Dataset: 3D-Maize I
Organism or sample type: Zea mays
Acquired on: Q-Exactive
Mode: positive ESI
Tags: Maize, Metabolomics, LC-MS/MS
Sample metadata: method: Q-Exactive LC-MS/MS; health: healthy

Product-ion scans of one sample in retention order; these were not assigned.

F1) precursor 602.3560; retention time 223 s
570.3304 / 5%
553.3284 / 19%
552.3177 / 33%
537.3370 / 13%
536.3229 / 24%
535.3231 / 14%
534.3075 / 21%
526.3428 / 5%
517.2437 / 6%
509.3300 / 17%
508.3271 / 35%
470.2478 / 14%
418.2127 / 5%
401.2075 / 5%
400.1980 / 27%
372.2032 / 18%
307.1630 / 10%
306.1545 / 62%
288.1488 / 10%
237.1563 / 16%
236.1495 / 100%
218.1423 / 14%
147.0459 / 11%
144.1037 / 16%
117.0787 / 25%
102.0564 / 16%
89.0609 / 6%
84.0818 / 7%

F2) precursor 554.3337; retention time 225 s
554.3330 / 28%
538.3397 / 5%
537.3239 / 45%
536.3220 / 98%
520.3345 / 5%
518.3137 / 30%
366.9076 / 4%
331.2036 / 12%
238.8100 / 3%
237.1565 / 18%
236.1490 / 100%
218.1413 / 8%
177.0565 / 4%
173.0615 / 3%
147.0822 / 5%
147.0456 / 7%
144.1036 / 5%
137.0599 / 3%
93.0713 / 4%
89.0610 / 8%
87.0454 / 4%
86.0974 / 5%
84.0821 / 5%
80.9180 / 3%

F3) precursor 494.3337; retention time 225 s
477.3232 / 32%
476.3209 / 88%
476.2602 / 14%
459.3152 / 16%
458.3112 / 38%
440.3014 / 21%
422.2960 / 12%
410.2976 / 9%
398.2988 / 9%
380.2865 / 10%
356.2795 / 19%
338.2678 / 18%
320.2641 / 9%
279.2366 / 11%
236.1528 / 9%
207.1089 / 11%
206.1023 / 100%
204.0896 / 13%
188.0946 / 12%
186.0790 / 16%
185.1756 / 9%
184.1725 / 24%
147.1060 / 11%
144.0676 / 11%
130.0668 / 10%
97.0300 / 9%
86.0606 / 21%
84.0458 / 16%

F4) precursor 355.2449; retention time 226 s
355.2448 / 100%
339.2714 / 1%
284.1892 / 1%
202.1105 / 2%
195.1029 / 1%
173.1198 / 1%
148.0490 / 1%
147.0442 / 15%
145.1029 / 1%
145.0520 / 1%
136.0627 / 2%
135.1185 / 1%
123.1183 / 4%
123.0822 / 1%
121.1026 / 1%
109.1022 / 1%
107.0868 / 1%
99.0453 / 1%
95.0867 / 1%
95.0502 / 1%
93.0710 / 1%
91.0557 / 1%
85.0661 / 1%
81.0711 / 3%

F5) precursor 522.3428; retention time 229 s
522.3437 / 23%
506.3448 / 4%
505.3356 / 25%
504.3318 / 68%
486.3220 / 10%
480.3344 / 3%
331.2048 / 8%
237.1525 / 13%
236.1492 / 100%
236.1160 / 3%
218.1418 / 4%
159.0831 / 3%
144.1038 / 6%
135.0823 / 4%
119.0872 / 4%
105.0714 / 4%
81.0713 / 5%

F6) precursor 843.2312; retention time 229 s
843.2284 / 100%
555.1559 / 7%
539.1496 / 5%
537.1343 / 25%
535.6654 / 4%
391.2675 / 4%
343.0784 / 47%
329.0883 / 8%
190.0526 / 6%
177.0571 / 16%
163.0603 / 3%
162.0572 / 28%
147.0449 / 10%
146.0613 / 3%
127.0400 / 4%
120.0123 / 4%
113.0411 / 4%
109.0454 / 3%
109.0296 / 6%
97.9911 / 4%

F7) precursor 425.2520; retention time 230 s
425.2510 / 100%
367.1614 / 1%
367.0880 / 1%
346.8719 / 1%
338.3101 / 1%
325.1694 / 3%
285.0807 / 1%
270.0023 / 1%
269.1402 / 1%
267.0719 / 3%
245.0513 / 3%
202.1102 / 1%
177.0553 / 6%
173.1338 / 1%
149.1331 / 1%
147.0443 / 5%
145.0305 / 3%
133.1024 / 1%
123.1182 / 2%
121.0662 / 1%
119.0511 / 1%
109.1027 / 1%
107.0870 / 1%
95.0868 / 1%
93.0713 / 1%
84.0819 / 1%
81.0709 / 2%
79.0553 / 1%

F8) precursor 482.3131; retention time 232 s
466.3102 / 4%
465.3042 / 40%
464.3006 / 100%
447.3007 / 5%
446.2914 / 15%
237.1567 / 7%
236.1492 / 70%
236.1275 / 4%
229.1616 / 6%
173.0978 / 5%
145.0659 / 4%
144.1041 / 6%
121.1028 / 11%
121.0666 / 7%
93.0705 / 11%
79.0554 / 5%

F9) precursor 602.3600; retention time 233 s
570.3248 / 5%
552.3208 / 7%
525.3295 / 7%
524.3334 / 15%
517.2505 / 7%
470.2451 / 7%
455.2441 / 5%
390.2152 / 5%
388.2036 / 19%
372.2090 / 19%
336.1700 / 13%
332.1768 / 14%
307.1626 / 18%
306.1548 / 100%
288.1486 / 17%
237.1565 / 15%
236.1493 / 97%
218.1403 / 12%
213.1298 / 5%
162.0566 / 5%
144.1037 / 13%
130.0877 / 6%
121.0662 / 6%
117.0796 / 6%
102.0561 / 7%
93.0713 / 5%
85.0295 / 4%
84.0820 / 7%

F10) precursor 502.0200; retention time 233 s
502.0234 / 3%
424.0639 / 30%
423.0700 / 12%
422.0667 / 50%
355.0318 / 9%
354.0385 / 4%
353.0342 / 16%
307.0285 / 4%
268.9943 / 50%
268.0005 / 16%
266.9973 / 100%
266.9706 / 5%
266.9579 / 4%

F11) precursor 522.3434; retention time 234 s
522.3434 / 23%
506.3310 / 4%
505.3355 / 20%
504.3310 / 41%
486.3311 / 5%
480.3332 / 3%
444.0497 / 13%
331.1986 / 6%
237.1568 / 7%
236.1493 / 100%
236.1161 / 3%
218.1417 / 3%
144.1037 / 5%
135.0824 / 3%
107.0872 / 3%

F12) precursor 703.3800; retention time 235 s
368.0976 / 12%
350.0938 / 10%
332.0818 / 9%
301.2539 / 6%
284.2497 / 10%
283.2418 / 40%
257.2302 / 10%
224.0551 / 21%
206.0446 / 18%
201.1656 / 3%
188.0343 / 52%
187.1512 / 9%
173.1345 / 6%
164.0359 / 3%
163.0609 / 10%
162.0550 / 100%
161.1346 / 5%
159.1189 / 4%
147.1185 / 7%
127.0408 / 13%
123.1179 / 4%
109.1026 / 3%
97.1028 / 3%
95.0868 / 3%
81.0713 / 10%

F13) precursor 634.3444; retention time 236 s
336.1715 / 7%
307.1578 / 17%
306.1547 / 100%
306.1052 / 3%
288.1440 / 14%
236.1492 / 18%
126.0236 / 3%

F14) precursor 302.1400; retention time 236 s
302.1361 / 100%
287.1451 / 8%
283.2451 / 2%
258.1310 / 12%
257.1287 / 49%
243.1412 / 2%
231.0781 / 48%
231.0579 / 3%
219.0798 / 6%
201.0680 / 5%
190.0697 / 10%
189.0658 / 61%
175.0155 / 51%
173.0962 / 2%
147.1177 / 2%
145.1026 / 2%
137.0611 / 2%
133.1031 / 5%
131.0829 / 3%
123.1185 / 6%
121.1023 / 5%
119.0871 / 2%
109.1025 / 3%
107.0869 / 3%
95.0869 / 7%
93.0711 / 3%
91.0554 / 3%
81.0705 / 9%

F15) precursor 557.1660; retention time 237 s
504.3421 / 4%
471.2354 / 7%
236.1491 / 11%
178.0584 / 13%
177.0546 / 100%
169.0498 / 15%
145.0284 / 24%
131.0724 / 5%

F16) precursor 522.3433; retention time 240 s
522.3434 / 41%
505.3358 / 16%
504.3317 / 34%
486.3308 / 5%
331.2057 / 6%
237.1566 / 11%
236.1492 / 100%
236.1276 / 6%
144.1039 / 8%

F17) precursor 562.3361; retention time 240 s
562.3334 / 91%
504.2739 / 3%
503.2689 / 9%
486.2598 / 7%
485.2506 / 22%
477.2841 / 6%
476.2701 / 38%
475.2661 / 100%
474.2630 / 9%
467.2498 / 9%
460.2826 / 8%
459.2719 / 19%
457.2582 / 3%
381.1398 / 4%
353.1811 / 16%
295.1165 / 4%
294.1073 / 18%
267.1170 / 19%
266.1123 / 96%
251.1264 / 5%
250.1170 / 15%
245.0840 / 3%
236.1526 / 4%
156.0788 / 13%
155.0681 / 16%
147.0459 / 13%
110.0729 / 9%
81.0712 / 4%

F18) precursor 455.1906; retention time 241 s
455.1884 / 100%
410.2660 / 5%
409.2556 / 17%
236.1521 / 1%
227.1454 / 1%
215.2152 / 1%
199.1510 / 1%
185.1340 / 1%
173.1350 / 1%
159.1186 / 2%
156.1760 / 1%
147.0458 / 3%
145.1025 / 1%
144.1040 / 1%
133.1022 / 1%
130.0882 / 1%
123.1183 / 3%
121.1028 / 3%
121.0660 / 1%
119.0866 / 2%
119.0790 / 1%
111.0820 / 1%
109.1025 / 3%
107.0868 / 3%
95.0871 / 4%
93.0712 / 1%
83.0868 / 1%
81.0712 / 3%

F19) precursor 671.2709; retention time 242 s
671.2708 / 100%
613.2747 / 2%
612.2577 / 3%
611.2634 / 2%
600.2552 / 1%
599.2429 / 3%
598.2389 / 3%
539.2397 / 3%
334.0975 / 2%
284.2496 / 2%
283.2417 / 4%
209.0666 / 1%
208.0605 / 7%
201.1662 / 1%
191.0558 / 2%
190.0497 / 8%
187.1505 / 1%
163.0586 / 3%
162.0573 / 17%
159.1187 / 1%
149.1340 / 1%
147.1183 / 1%
147.0451 / 1%
127.0394 / 3%
109.1025 / 1%
109.0298 / 2%
81.0711 / 1%
81.0345 / 1%

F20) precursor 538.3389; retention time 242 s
538.3358 / 6%
522.3410 / 14%
521.3307 / 16%
520.3270 / 39%
504.3318 / 29%
502.3273 / 5%
486.3224 / 3%
331.1984 / 5%
237.1528 / 10%
236.1491 / 100%
236.1273 / 6%
236.1154 / 7%
218.1386 / 4%
144.1020 / 4%

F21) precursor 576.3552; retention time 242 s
576.3518 / 46%
505.2981 / 6%
504.2635 / 4%
491.2866 / 5%
490.2876 / 37%
489.2829 / 100%
486.2544 / 8%
485.2506 / 19%
474.2919 / 6%
473.2878 / 19%
467.2404 / 6%
459.2735 / 9%
457.2649 / 4%
415.1806 / 4%
318.1437 / 10%
294.1123 / 4%
266.1130 / 8%
174.1514 / 3%
81.0713 / 5%

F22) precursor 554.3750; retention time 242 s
523.3459 / 21%
522.3426 / 48%
520.3258 / 5%
505.3348 / 12%
504.3321 / 36%
486.3211 / 4%
483.2640 / 3%
331.1983 / 8%
237.1529 / 12%
236.1492 / 100%
236.1162 / 3%
218.1424 / 4%
159.0826 / 3%
144.1038 / 8%
131.0719 / 3%

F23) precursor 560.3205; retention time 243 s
560.3204 / 36%
502.2528 / 3%
501.2466 / 14%
485.2579 / 10%
483.2440 / 10%
475.2664 / 55%
474.2548 / 40%
473.2510 / 100%
467.2498 / 3%
459.2783 / 10%
458.2681 / 7%
457.2550 / 21%
353.1874 / 8%
294.1065 / 14%
266.1124 / 51%
250.1213 / 9%
155.0699 / 7%
81.0711 / 3%

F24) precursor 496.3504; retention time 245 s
496.3488 / 76%
479.3407 / 30%
478.3380 / 79%
460.3344 / 21%
442.3230 / 22%
424.3130 / 21%
412.3088 / 7%
411.1782 / 8%
358.2991 / 9%
340.2895 / 7%
236.1521 / 8%
207.1058 / 6%
206.1023 / 100%
204.0883 / 7%
188.0944 / 19%
186.0787 / 6%
170.0831 / 16%
147.0449 / 11%
138.0569 / 6%
130.0664 / 7%
123.1182 / 7%
121.1027 / 6%
119.0867 / 7%
109.1028 / 6%
97.0297 / 8%
95.0869 / 6%
86.0608 / 30%
81.0713 / 17%

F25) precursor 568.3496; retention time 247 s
552.3174 / 13%
534.3058 / 13%
523.3456 / 22%
522.3422 / 50%
505.3354 / 21%
504.3321 / 45%
486.3303 / 5%
331.2048 / 4%
306.1539 / 7%
262.1324 / 3%
237.1565 / 10%
236.1492 / 100%
218.1389 / 5%
144.1038 / 6%
119.0875 / 3%
93.0713 / 3%

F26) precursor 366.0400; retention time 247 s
366.0414 / 18%
275.2059 / 4%
269.1511 / 12%
86.0355 / 100%
81.0712 / 4%

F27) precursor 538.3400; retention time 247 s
538.3369 / 30%
522.3427 / 15%
521.3306 / 10%
520.3268 / 21%
505.3376 / 4%
504.3314 / 34%
486.3205 / 4%
331.1979 / 9%
237.1528 / 10%
236.1491 / 100%
218.1387 / 4%
144.1020 / 7%

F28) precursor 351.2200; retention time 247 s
222.1604 / 7%
221.1535 / 100%
202.1091 / 4%
190.0506 / 9%
172.0417 / 8%
162.0572 / 27%
146.0620 / 17%
137.0613 / 7%
132.1037 / 6%
123.1185 / 7%
121.1025 / 4%
109.1025 / 4%
86.0975 / 4%
81.0713 / 7%

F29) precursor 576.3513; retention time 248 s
576.3505 / 71%
517.2780 / 4%
491.2594 / 9%
490.2855 / 36%
489.2820 / 100%
486.2543 / 11%
485.2509 / 30%
474.2914 / 8%
473.2873 / 27%
468.2440 / 6%
467.2404 / 15%
460.2752 / 4%
459.2720 / 11%
457.2555 / 5%
443.2771 / 4%
294.1070 / 8%
266.1122 / 5%
174.1488 / 4%

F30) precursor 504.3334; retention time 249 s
504.3322 / 66%
487.3364 / 5%
486.3214 / 13%
331.2050 / 5%
237.1525 / 12%
236.1492 / 100%
236.1277 / 5%
236.1159 / 4%
159.0827 / 6%
157.1025 / 3%
144.1037 / 8%
135.0822 / 6%
133.1033 / 4%
119.0860 / 8%
107.0870 / 5%
105.0715 / 8%
93.0714 / 4%
87.0450 / 3%
81.0713 / 6%

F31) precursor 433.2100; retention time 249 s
433.2076 / 35%
389.1801 / 9%
217.1070 / 12%
173.0808 / 22%
156.0765 / 12%
155.0703 / 100%
136.0636 / 6%
127.0770 / 5%
123.1180 / 4%
111.0458 / 16%
95.0871 / 5%
83.0505 / 8%
81.0712 / 5%

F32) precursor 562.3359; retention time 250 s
562.3359 / 53%
504.2665 / 4%
485.2587 / 10%
477.2820 / 9%
476.2697 / 18%
475.2663 / 66%
467.2477 / 4%
460.2859 / 4%
459.2712 / 15%
399.1499 / 11%
382.1361 / 25%
381.1332 / 100%
367.1186 / 8%
366.1113 / 17%
353.1869 / 14%
351.0889 / 4%
349.1119 / 8%
335.0930 / 3%
321.1143 / 4%
306.0929 / 5%
294.1127 / 12%
267.1215 / 11%
266.1124 / 55%
250.1219 / 10%
236.1534 / 9%
155.0697 / 10%
147.0441 / 17%

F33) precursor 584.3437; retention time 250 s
568.3781 / 3%
553.3348 / 15%
552.3156 / 30%
536.3206 / 6%
535.3071 / 45%
534.3067 / 100%
516.3039 / 3%
373.2089 / 4%
339.0608 / 14%
333.2106 / 4%
331.2007 / 4%
306.1581 / 5%
262.1291 / 36%
236.1491 / 44%
218.1409 / 5%
210.0155 / 4%
177.0561 / 4%
147.1182 / 4%
147.0452 / 5%
145.0624 / 5%
144.1037 / 10%
107.9951 / 3%
107.0870 / 4%
101.0720 / 4%
87.0453 / 3%
86.0977 / 6%
84.0820 / 5%
81.0710 / 4%

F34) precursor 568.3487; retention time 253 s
552.3177 / 4%
524.3510 / 4%
523.3458 / 24%
522.3422 / 60%
505.3354 / 18%
504.3319 / 46%
486.3237 / 5%
331.2052 / 5%
237.1525 / 12%
236.1492 / 100%
218.1420 / 3%
144.1038 / 7%
135.0805 / 3%
119.0872 / 3%

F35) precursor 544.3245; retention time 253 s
544.3254 / 54%
486.2559 / 11%
485.2513 / 27%
467.2411 / 9%
458.2593 / 33%
457.2561 / 100%
442.2730 / 8%
441.2596 / 27%
381.1399 / 7%
349.2429 / 7%
293.2166 / 5%
266.1168 / 8%
86.0979 / 7%

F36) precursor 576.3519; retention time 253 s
576.3509 / 84%
517.2778 / 8%
505.3439 / 4%
499.2664 / 8%
491.2915 / 6%
490.2856 / 37%
489.2824 / 100%
489.1829 / 3%
486.2638 / 4%
485.2508 / 9%
474.2894 / 7%
473.2881 / 21%
468.2436 / 11%
467.2401 / 25%
459.2721 / 7%
457.2654 / 3%
354.1912 / 4%
353.1812 / 11%
294.1072 / 16%
267.1163 / 14%
266.1123 / 71%
251.1263 / 4%
250.1179 / 18%
177.0575 / 10%
174.1512 / 3%
155.0699 / 4%
153.0546 / 3%
145.0304 / 4%

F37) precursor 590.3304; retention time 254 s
590.3286 / 15%
546.3422 / 7%
545.3255 / 28%
544.3246 / 68%
533.2444 / 4%
522.3537 / 9%
519.3147 / 20%
505.2533 / 16%
503.2689 / 4%
486.2518 / 14%
485.2501 / 26%
467.2472 / 6%
459.2801 / 10%
458.2595 / 34%
457.2560 / 100%
447.2918 / 21%
442.2732 / 4%
441.2613 / 24%
337.2403 / 4%
335.2224 / 4%
279.1737 / 3%
266.1166 / 9%
197.0445 / 3%
177.0564 / 4%
147.0456 / 3%
120.0826 / 11%
93.0710 / 3%
86.0980 / 10%

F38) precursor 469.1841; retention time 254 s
469.1828 / 100%
382.3342 / 2%
319.1147 / 14%
199.1135 / 2%
187.1136 / 2%
175.1133 / 2%
161.1337 / 3%
159.1187 / 3%
147.1185 / 2%
145.1033 / 2%
144.1021 / 18%
135.0821 / 2%
134.0695 / 2%
133.1024 / 3%
133.0649 / 48%
123.1186 / 5%
121.1027 / 6%
119.0867 / 2%
109.1029 / 6%
109.0664 / 2%
107.0872 / 5%
105.0714 / 2%
97.0663 / 2%
95.0871 / 5%
93.0714 / 5%
87.0453 / 2%
86.0978 / 6%
81.0713 / 7%

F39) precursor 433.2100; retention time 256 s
433.2065 / 36%
389.1887 / 7%
227.1304 / 5%
217.1071 / 14%
173.0809 / 24%
156.0762 / 11%
155.0703 / 100%
127.0764 / 4%
111.0444 / 15%
109.1027 / 7%
95.0869 / 7%
83.0865 / 4%
83.0506 / 7%
81.0711 / 7%

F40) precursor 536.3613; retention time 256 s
520.3266 / 5%
518.3107 / 7%
506.3385 / 4%
505.3352 / 27%
504.3318 / 63%
487.3256 / 4%
486.3217 / 10%
331.1985 / 8%
237.1524 / 12%
236.1492 / 100%
218.1389 / 4%
159.0804 / 4%
144.1019 / 7%
135.0805 / 5%
119.0857 / 4%
105.0703 / 4%
81.0705 / 4%

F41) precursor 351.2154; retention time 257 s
351.2144 / 100%
335.2252 / 8%
333.2082 / 3%
333.1745 / 2%
321.1137 / 2%
320.1073 / 3%
319.1020 / 9%
289.1832 / 2%
289.0900 / 2%
208.0635 / 2%
202.1098 / 2%
191.0726 / 2%
190.0516 / 2%
162.0549 / 14%
161.0978 / 2%
133.1025 / 2%
123.1183 / 3%
121.1025 / 3%
119.0873 / 2%
107.0869 / 3%
105.0714 / 2%
102.0921 / 2%
101.0730 / 2%
95.0867 / 5%
86.0975 / 5%
86.0614 / 2%
84.0817 / 2%
81.0712 / 7%

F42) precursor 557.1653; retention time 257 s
507.3423 / 7%
506.3379 / 24%
505.3435 / 3%
488.3356 / 3%
471.2343 / 11%
238.1541 / 7%
237.1563 / 10%
236.1491 / 14%
178.0580 / 12%
177.0546 / 100%
177.0336 / 3%
169.0495 / 18%
145.0284 / 26%
109.0297 / 3%
86.0979 / 5%

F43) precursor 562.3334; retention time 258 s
562.3340 / 66%
503.2662 / 13%
485.2552 / 10%
476.2677 / 30%
475.2660 / 82%
474.2614 / 11%
467.2485 / 4%
460.2847 / 3%
459.2780 / 7%
381.1399 / 13%
354.1883 / 4%
353.1863 / 19%
331.2018 / 4%
295.1154 / 7%
294.1129 / 18%
267.1223 / 19%
266.1124 / 100%
251.1262 / 4%
250.1229 / 18%
236.1531 / 17%
173.8633 / 3%
155.0701 / 21%
147.0451 / 8%
141.0373 / 4%
133.1025 / 3%
86.0977 / 4%
81.0709 / 4%

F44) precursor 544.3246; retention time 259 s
544.3242 / 42%
485.2498 / 6%
467.2401 / 9%
459.2629 / 5%
458.2595 / 35%
457.2561 / 100%
442.2653 / 6%
441.2609 / 20%
439.2455 / 5%
266.1122 / 3%

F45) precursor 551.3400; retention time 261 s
534.3028 / 5%
520.3287 / 4%
306.1543 / 8%
288.1654 / 20%
287.1618 / 100%
287.1319 / 5%
236.1494 / 13%
147.0440 / 5%

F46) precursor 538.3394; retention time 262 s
538.3376 / 45%
522.3421 / 13%
521.3308 / 16%
520.3276 / 40%
504.3317 / 63%
502.3199 / 4%
486.3209 / 9%
331.1983 / 14%
237.1563 / 6%
236.1492 / 100%
236.1276 / 6%
218.1423 / 5%
184.0761 / 9%
159.0818 / 4%
144.1039 / 7%
107.0869 / 5%
104.1086 / 5%
93.0711 / 4%
84.0823 / 5%
81.0714 / 5%

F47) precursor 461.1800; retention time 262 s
461.1789 / 100%
444.3167 / 5%
384.1595 / 3%
299.1307 / 22%
281.1789 / 15%
263.1677 / 9%
206.1044 / 5%
186.0770 / 3%
185.0425 / 18%
173.1341 / 3%
171.1185 / 3%
159.1187 / 3%
147.0662 / 3%
147.0464 / 13%
135.0833 / 3%
133.0653 / 23%
123.1182 / 5%
121.1028 / 4%
120.0826 / 11%
119.0870 / 4%
109.1025 / 10%
107.0867 / 9%
105.0713 / 3%
97.1026 / 4%
95.0869 / 6%
93.0713 / 3%
86.0978 / 12%
81.0712 / 11%

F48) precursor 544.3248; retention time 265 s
544.3241 / 57%
485.2579 / 6%
468.2511 / 5%
467.2393 / 13%
459.2735 / 5%
458.2595 / 39%
457.2560 / 100%
457.1943 / 4%
456.2474 / 3%
442.2648 / 8%
441.2607 / 23%
439.2531 / 5%
266.1175 / 6%
86.0980 / 5%
81.0711 / 4%

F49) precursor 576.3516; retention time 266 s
576.3504 / 58%
517.2811 / 4%
490.2867 / 21%
489.2830 / 58%
486.2526 / 5%
485.2505 / 15%
474.2894 / 3%
473.2880 / 9%
468.2436 / 3%
467.2408 / 8%
354.1856 / 5%
353.1806 / 20%
294.1073 / 16%
267.1170 / 21%
266.1123 / 100%
251.1238 / 5%
250.1175 / 20%
177.0545 / 3%
155.0678 / 18%

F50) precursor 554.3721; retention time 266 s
523.3466 / 9%
522.3431 / 23%
506.3392 / 5%
505.3352 / 31%
504.3316 / 80%
504.2616 / 4%
487.3241 / 5%
486.3220 / 9%
331.1997 / 11%
237.1523 / 14%
236.1492 / 100%
218.1421 / 5%
144.1040 / 6%
135.0820 / 4%
119.0872 / 4%
81.0713 / 3%

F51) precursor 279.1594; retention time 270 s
279.1624 / 57%
263.1644 / 30%
245.2296 / 21%
243.1424 / 20%
215.1466 / 19%
173.1352 / 20%
161.1346 / 21%
159.1190 / 20%
149.0253 / 26%
147.1171 / 33%
135.1170 / 30%
133.1013 / 38%
131.0857 / 32%
123.1170 / 32%
121.1015 / 32%
119.0872 / 34%
111.0445 / 41%
109.1016 / 51%
107.0859 / 43%
105.0715 / 29%
97.1027 / 39%
95.0860 / 100%
93.0713 / 32%
91.0549 / 25%
83.0870 / 29%
83.0506 / 20%
81.0705 / 93%
79.0549 / 22%
